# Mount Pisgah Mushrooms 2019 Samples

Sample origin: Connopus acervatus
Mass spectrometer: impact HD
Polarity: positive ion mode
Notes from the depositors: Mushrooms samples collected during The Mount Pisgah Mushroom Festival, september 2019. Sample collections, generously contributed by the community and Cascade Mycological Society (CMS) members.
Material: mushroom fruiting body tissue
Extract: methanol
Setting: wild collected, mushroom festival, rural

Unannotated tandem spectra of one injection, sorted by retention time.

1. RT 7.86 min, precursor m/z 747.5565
#M/Z	norm. int.
237.0982	7
301.2063	7
319.2152	23
321.2344	6
335.2090	7
335.2465	27
343.2293	7
353.1833	6
449.2904	12
451.3159	9
729.5433	30
730.5527	14
744.4634	11
744.5295	37
744.6318	10
745.5400	87
745.6368	10
747.5553	100

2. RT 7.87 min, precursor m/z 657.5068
#M/Z	norm. int.
123.0173	1
303.2182	2
319.2116	3
321.2289	8
322.2338	2
333.2276	1
335.2435	1
337.2615	3
338.2661	1
339.2720	1
341.1978	2
342.2050	2
373.2242	5
377.2590	3
378.2638	1
655.4873	2
655.5597	1
657.5065	100

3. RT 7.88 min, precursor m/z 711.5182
#M/Z	norm. int.
335.2495	5
336.2535	4
343.2152	12
357.2309	46
358.2345	7
377.2572	50
378.2616	10
495.2578	11
551.3295	5
552.3333	3
599.5080	5
607.3934	4
608.3896	3
657.5109	4
663.4606	4
664.4536	3
679.4898	9
711.5191	100

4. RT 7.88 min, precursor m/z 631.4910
#M/Z	norm. int.
123.0164	2
181.0618	2
271.1008	2
313.2636	1
319.2148	6
320.2213	2
341.1970	6
343.2118	2
373.2284	3
375.2439	2
628.4940	3
628.5584	2
629.0815	1
629.3231	1
629.3708	2
629.4799	3
629.5532	13
631.4885	100

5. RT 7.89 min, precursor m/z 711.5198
#M/Z	norm. int.
335.2483	12
336.2506	3
343.2161	4
357.2304	51
358.2336	11
359.2442	3
375.2436	3
377.2589	70
378.2612	16
379.2661	3
495.2618	6
551.3283	4
607.3912	4
663.4609	5
664.4562	3
679.4901	3
680.5006	2
711.5189	100

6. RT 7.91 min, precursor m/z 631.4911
#M/Z	norm. int.
123.0144	4
184.9626	4
313.2674	6
319.2128	31
320.2162	5
339.2837	4
341.1992	13
342.2036	4
373.2324	4
375.2348	4
474.3123	9
530.3708	7
628.4959	5
628.5820	4
629.4554	6
629.4957	8
629.5503	25
631.4920	100

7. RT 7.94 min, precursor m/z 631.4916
#M/Z	norm. int.
319.2159	26
333.2408	6
341.1942	6
355.0592	5
375.2420	10
418.2439	8
474.3133	37
530.3766	28
531.3769	12
541.5403	5
586.4370	18
587.4448	5
628.4952	8
629.2927	6
629.3555	5
629.4686	13
629.5510	36
631.4897	100

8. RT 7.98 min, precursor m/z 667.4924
#M/Z	norm. int.
195.0807	4
282.2671	4
311.2782	4
320.2120	3
331.2191	6
332.2204	3
333.2299	42
334.2384	9
335.2447	6
336.2468	4
357.2317	27
358.2343	4
373.2260	8
664.4938	3
665.3925	5
665.4536	5
665.5238	3
667.4925	100

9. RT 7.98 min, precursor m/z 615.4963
#M/Z	norm. int.
104.0778	3
153.0321	2
221.0963	2
317.1968	3
319.2138	45
320.2157	12
321.2232	4
331.2090	3
333.2336	10
334.2343	3
335.2496	14
336.2457	4
357.3205	3
612.4665	3
613.4794	92
613.5514	7
613.6068	2
615.4960	100

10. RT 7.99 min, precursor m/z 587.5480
#M/Z	norm. int.
123.0159	3
195.0775	2
209.0607	3
331.2073	2
333.2271	4
335.2013	2
341.1482	2
584.4740	4
585.2919	3
585.3940	2
585.4417	3
585.5244	4
587.5462	100

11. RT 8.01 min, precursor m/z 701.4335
#M/Z	norm. int.
122.0724	3
137.0357	4
181.0658	4
183.0490	2
211.0758	3
228.1343	3
251.1240	4
335.2062	5
600.5062	3
645.3708	100
646.3722	51
647.3702	11
698.6229	3
699.3807	4
699.5256	6
699.5844	14
699.6589	3
701.4301	11

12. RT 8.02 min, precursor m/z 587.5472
#M/Z	norm. int.
80.9209	2
105.0401	2
123.0189	2
176.0400	2
177.0978	2
183.0451	2
227.0684	2
295.1364	2
333.2324	7
385.1733	2
531.3553	2
585.3535	2
585.4440	7
585.4829	5
587.5480	100

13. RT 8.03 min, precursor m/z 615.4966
#M/Z	norm. int.
123.0152	5
133.0606	4
176.0467	5
181.0645	12
207.0774	4
237.0950	4
311.1366	5
319.2138	11
321.2269	4
333.2324	28
334.2330	5
335.2488	9
337.1531	4
338.2559	4
613.3444	8
613.4775	25
613.5535	11
615.4944	100

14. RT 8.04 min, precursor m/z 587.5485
#M/Z	norm. int.
97.0344	2
135.0184	2
192.0098	2
225.0647	2
239.0703	2
293.1240	2
310.2928	2
311.1360	3
333.2307	14
334.2363	2
339.1697	2
365.0970	2
584.4706	6
585.3098	2
585.4464	4
587.5460	100

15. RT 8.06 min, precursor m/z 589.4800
#M/Z	norm. int.
122.0711	2
184.8667	2
271.0968	2
309.3116	2
333.2285	10
587.4293	3
587.5472	100
589.4781	56

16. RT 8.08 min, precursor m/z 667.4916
#M/Z	norm. int.
184.9566	3
282.2617	5
301.1986	4
332.2167	4
333.2310	54
334.2361	11
335.2433	3
355.2170	19
357.2288	16
358.2336	5
365.2564	5
372.2213	5
373.2281	5
387.2414	100
388.2477	28
389.2499	4
622.0272	4
667.4927	48

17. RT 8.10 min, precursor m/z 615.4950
#M/Z	norm. int.
104.0802	7
123.0145	9
139.0516	5
153.0323	6
179.0479	7
181.0635	7
221.0965	9
255.1013	5
297.1329	7
311.1369	6
319.2135	21
321.2268	11
331.2163	6
333.2316	13
613.2930	5
613.3594	12
613.4951	22
615.4940	100

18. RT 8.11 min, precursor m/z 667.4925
#M/Z	norm. int.
333.2325	50
334.2365	11
335.2416	3
355.2168	16
356.2243	4
357.2278	8
372.2135	3
373.2235	3
387.2428	100
388.2458	24
389.2463	3
667.4901	22

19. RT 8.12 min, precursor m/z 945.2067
#M/Z	norm. int.
104.0784	6
197.0547	5
279.1044	5
815.4916	4
881.7731	7
942.6556	4
945.2048	100

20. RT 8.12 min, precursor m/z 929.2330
#M/Z	norm. int.
223.0494	6
284.9979	5
299.0516	10
300.0520	5
355.0601	25
356.0628	17
357.0592	17
359.0183	10
360.0213	7
361.0193	5
371.0948	10
372.0928	10
373.0925	10
374.0891	5
429.0813	7
430.0850	10
447.1112	5
929.2323	100

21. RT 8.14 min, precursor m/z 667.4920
#M/Z	norm. int.
177.1082	3
201.1290	3
282.2661	2
331.2149	2
333.2321	67
334.2342	17
335.2468	3
355.2147	22
356.2194	3
357.2299	12
358.2374	2
365.2617	4
372.2152	5
373.2249	5
387.2432	100
388.2460	28
389.2458	3
667.4927	30

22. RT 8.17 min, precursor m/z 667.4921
#M/Z	norm. int.
201.1306	3
333.2314	55
334.2343	16
335.2420	4
355.2152	24
356.2162	5
357.2308	12
358.2388	3
365.2608	3
366.2632	2
372.2193	3
373.2225	3
387.2431	100
388.2470	28
389.2503	4
667.4935	27

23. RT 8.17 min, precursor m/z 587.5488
#M/Z	norm. int.
123.0186	3
162.0262	2
173.9909	2
181.0650	2
187.0356	2
193.0627	3
211.0775	4
280.0766	2
281.1166	2
303.2146	2
449.0686	2
585.3995	3
585.4471	4
585.5313	4
587.5487	100

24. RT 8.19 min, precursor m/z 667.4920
#M/Z	norm. int.
282.2725	5
331.2093	4
333.2312	55
334.2338	11
335.2395	4
355.2154	13
357.2324	18
358.2349	3
365.2581	4
373.2258	6
374.2311	3
387.2433	100
388.2478	23
389.2485	4
409.1696	2
664.4700	3
665.4658	4
667.4916	58

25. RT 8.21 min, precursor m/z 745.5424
#M/Z	norm. int.
86.0656	4
319.2168	11
320.2148	5
433.2944	3
448.2860	3
449.2987	19
450.3015	9
461.2075	3
463.2175	3
727.5192	5
728.5276	4
742.4615	3
742.5070	5
742.5594	3
743.5197	17
743.6113	7
743.6679	2
745.5400	100

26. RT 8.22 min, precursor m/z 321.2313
#M/Z	norm. int.
95.0586	9
109.0386	17
123.0546	35
123.0927	5
133.0716	7
135.0585	6
158.9401	5
167.1248	5
179.1227	100
180.1266	8
265.1659	28
282.3024	5
303.2216	12
319.1786	11
321.2323	33

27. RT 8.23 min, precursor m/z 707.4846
#M/Z	norm. int.
325.2014	2
391.2927	5
437.2005	3
438.1980	2
495.2619	8
551.3223	9
552.3369	3
607.3901	9
608.3958	4
639.4958	100
640.5003	52
641.5021	12
642.5038	2
663.4564	8
664.4496	2
704.4171	2
704.5696	2
707.4876	3

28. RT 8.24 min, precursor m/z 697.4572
#M/Z	norm. int.
80.9171	52
82.9155	7
104.0806	8
120.9390	9
237.0928	6
377.2674	6
439.2202	9
575.5067	27
576.5019	16
597.4855	27
598.4868	9
639.4967	100
640.5010	61
641.5040	14
694.4774	7
695.4653	17
695.5456	11
695.6252	7

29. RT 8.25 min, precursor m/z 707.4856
#M/Z	norm. int.
391.2899	4
495.2650	6
551.3295	7
552.3257	2
607.3898	7
608.3961	2
639.4957	100
640.4997	46
641.5011	10
663.4522	7

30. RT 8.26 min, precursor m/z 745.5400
#M/Z	norm. int.
132.0757	6
319.2145	25
392.2947	3
409.3017	3
431.2963	4
449.2971	27
450.3034	10
727.5316	7
729.5403	3
742.4601	4
742.5278	3
742.6786	3
743.3876	3
743.4653	5
743.5360	7
743.5925	4
743.6816	3
745.5392	100
